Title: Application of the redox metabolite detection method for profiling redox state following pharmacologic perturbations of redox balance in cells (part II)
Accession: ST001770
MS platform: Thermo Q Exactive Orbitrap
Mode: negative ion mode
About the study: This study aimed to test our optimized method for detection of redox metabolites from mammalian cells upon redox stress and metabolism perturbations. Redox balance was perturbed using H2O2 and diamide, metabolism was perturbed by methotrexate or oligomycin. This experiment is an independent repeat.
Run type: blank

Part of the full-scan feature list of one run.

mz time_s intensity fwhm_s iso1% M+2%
236.915 1010 1.6e4 27 - -
228.928 1012 2.7e4 26 - -
316.888 1012 2.2e4 13 - -
466.989 1012 1.9e4 21 - -
197.118 1012 1.9e4 15 - -
197.082 1012 1.5e4 13 - -
227.165 1014 1.6e4 4 - -
213.067 1014 1.6e4 15 - -
229.145 1014 1.5e4 9 - -
246.930 1014 1.4e4 8 - -
127.040 1016 2.9e4 153 - -
111.009 1016 2.5e4 64 - -
93.001 1016 2.0e4 33 - -
93.018 1016 1.9e4 37 - -
231.006 1016 1.6e4 8 - -
338.870 1016 1.4e4 13 - -
137.941 1016 1.4e4 18 - -
141.056 1018 2.3e4 26 - -
99.926 1018 2.3e4 9 - -
392.876 1018 2.2e4 33 - -
251.166 1018 2.1e4 7 - -
430.873 1018 1.8e4 18 - -
125.024 1018 1.7e4 15 - -
163.040 1018 1.6e4 18 - -
432.864 1018 1.6e4 18 - -
197.155 1018 1.4e4 9 - -
316.900 1021 2.6e4 17 - -
198.950 1021 2.5e4 142 - -
334.906 1021 2.1e4 55 - -
112.040 1021 1.7e4 20 - -
298.047 1021 1.7e4 28 - -
236.921 1021 1.7e4 28 - -
348.863 1021 1.5e4 15 - -
139.077 1021 1.5e4 11 - -
136.041 1021 1.5e4 18 - -
418.868 1021 1.4e4 18 - -
225.186 1021 1.3e4 11 - -
366.941 1021 1.3e4 4 - -
370.894 1023 2.8e4 43 - -
107.934 1023 2.6e4 24 - -
